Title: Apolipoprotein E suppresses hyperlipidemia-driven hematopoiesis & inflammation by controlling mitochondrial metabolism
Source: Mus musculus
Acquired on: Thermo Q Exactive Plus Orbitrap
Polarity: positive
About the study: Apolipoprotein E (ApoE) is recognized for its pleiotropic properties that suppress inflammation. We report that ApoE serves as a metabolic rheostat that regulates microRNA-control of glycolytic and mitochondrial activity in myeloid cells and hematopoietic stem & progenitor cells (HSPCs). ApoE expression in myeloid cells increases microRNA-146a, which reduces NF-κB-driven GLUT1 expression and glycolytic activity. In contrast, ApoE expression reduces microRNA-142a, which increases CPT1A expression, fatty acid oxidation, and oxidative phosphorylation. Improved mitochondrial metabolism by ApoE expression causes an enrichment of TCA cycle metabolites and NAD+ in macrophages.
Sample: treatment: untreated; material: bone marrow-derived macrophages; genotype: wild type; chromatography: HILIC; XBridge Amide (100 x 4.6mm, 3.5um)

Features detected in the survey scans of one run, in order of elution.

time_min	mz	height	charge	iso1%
5.50	134.0712	5.1e4	-	-
5.50	329.1568	4.8e4	-	-
5.50	266.1961	4.7e4	-	-
5.53	203.0654	1.6e5	-	-
5.53	138.0913	8.7e4	-	-
5.53	285.1672	6.7e4	-	-
5.53	331.2042	5.8e4	-	-
5.53	221.0186	5.7e4	-	-
5.53	299.1462	5.4e4	-	-
5.53	124.8974	5.4e4	-	-
5.56	496.3396	1.0e6	1	25
5.56	438.2977	1.7e5	-	-
5.56	530.3240	8.6e4	-	-
5.56	518.3209	8.5e4	-	-
5.56	534.2954	6.6e4	-	-
5.56	287.1240	6.1e4	-	-
5.56	251.0445	5.2e4	-	-
5.56	315.1779	4.9e4	-	-
5.59	199.9991	2.6e5	-	-
5.59	482.3241	1.8e5	-	-
5.59	482.3601	1.8e5	-	-
5.59	140.8712	1.4e5	-	-
5.59	223.0939	1.2e5	-	-
5.59	526.2928	7.3e4	-	-
5.59	122.9643	6.8e4	-	-
5.59	494.3242	6.8e4	-	-
5.59	231.0602	6.4e4	-	-
5.59	207.0030	6.3e4	-	-
5.59	289.0333	5.7e4	-	-
5.59	268.1310	5.6e4	-	-
5.59	195.1379	5.0e4	-	-
5.59	373.1829	4.8e4	-	-
5.62	136.9402	8.3e5	-	-
5.62	309.1265	6.5e5	-	-
5.62	502.2927	5.8e5	1	24
5.62	200.9966	2.9e5	-	-
5.62	218.9432	2.0e5	-	-
5.62	235.0707	1.6e5	-	-
5.62	331.1724	1.5e5	-	-
5.62	142.8693	1.4e5	-	-
5.62	216.1594	8.5e4	-	-
5.62	480.3084	8.3e4	-	-
5.62	528.3091	7.7e4	-	-
5.62	285.1308	7.7e4	-	-
5.62	320.2580	7.0e4	-	-
5.62	288.0873	6.4e4	-	-
5.62	261.0500	5.5e4	-	-
5.62	196.9525	5.4e4	-	-
5.62	227.1042	5.2e4	-	-
5.62	347.0822	4.8e4	-	-
5.64	120.9663	9.9e5	-	-
5.64	167.0927	9.2e5	-	-
5.64	287.1464	4.6e5	1	14
5.64	252.1594	4.6e5	1	16
5.64	243.0992	4.5e5	1	9
5.64	222.0050	3.1e5	-	-
5.64	202.1703	2.5e5	1	18
5.64	140.0017	2.0e5	-	-
5.64	345.1880	1.4e5	-	-
5.64	251.0775	1.3e5	-	-
5.64	158.1651	1.2e5	-	-
5.64	219.0967	1.2e5	-	-
5.64	205.0237	1.1e5	-	-
5.64	202.1928	8.9e4	-	-
5.64	211.1189	8.3e4	-	-
5.64	129.1386	7.7e4	-	-
5.64	204.1229	7.6e4	-	-
5.64	122.0713	6.2e4	-	-
5.64	278.9556	6.1e4	-	-
5.64	245.0550	5.3e4	-	-
5.64	265.0810	5.3e4	-	-
5.64	247.0038	4.8e4	-	-
5.64	262.2014	4.8e4	-	-
5.64	359.1239	4.8e4	-	-
5.64	267.0631	4.8e4	-	-
5.64	262.9778	4.7e4	-	-
5.67	165.0509	1.7e6	1	4
5.67	104.9923	9.8e5	-	-
5.67	199.0012	8.1e5	-	-
5.67	146.0188	4.0e5	-	-
5.67	202.9692	2.5e5	-	-
5.67	186.9953	1.9e5	-	-
5.67	166.0514	1.5e5	-	-
5.67	265.1645	1.4e5	-	-
5.67	206.0273	1.2e5	-	-
5.67	138.9383	1.2e5	-	-
5.67	203.1783	1.0e5	-	-
5.67	247.0342	8.6e4	-	-
5.67	147.1685	7.4e4	-	-
5.67	303.1201	7.0e4	-	-
5.67	454.2928	6.4e4	-	-
5.67	124.0240	6.0e4	-	-
5.67	175.0865	5.3e4	-	-
5.67	231.0393	5.2e4	-	-
5.67	225.0525	5.1e4	-	-
5.67	220.9975	5.1e4	-	-
5.67	239.9775	5.1e4	-	-
5.70	202.1880	9.5e4	-	-
5.70	202.1674	7.6e4	-	-
5.70	134.0812	6.6e4	-	-
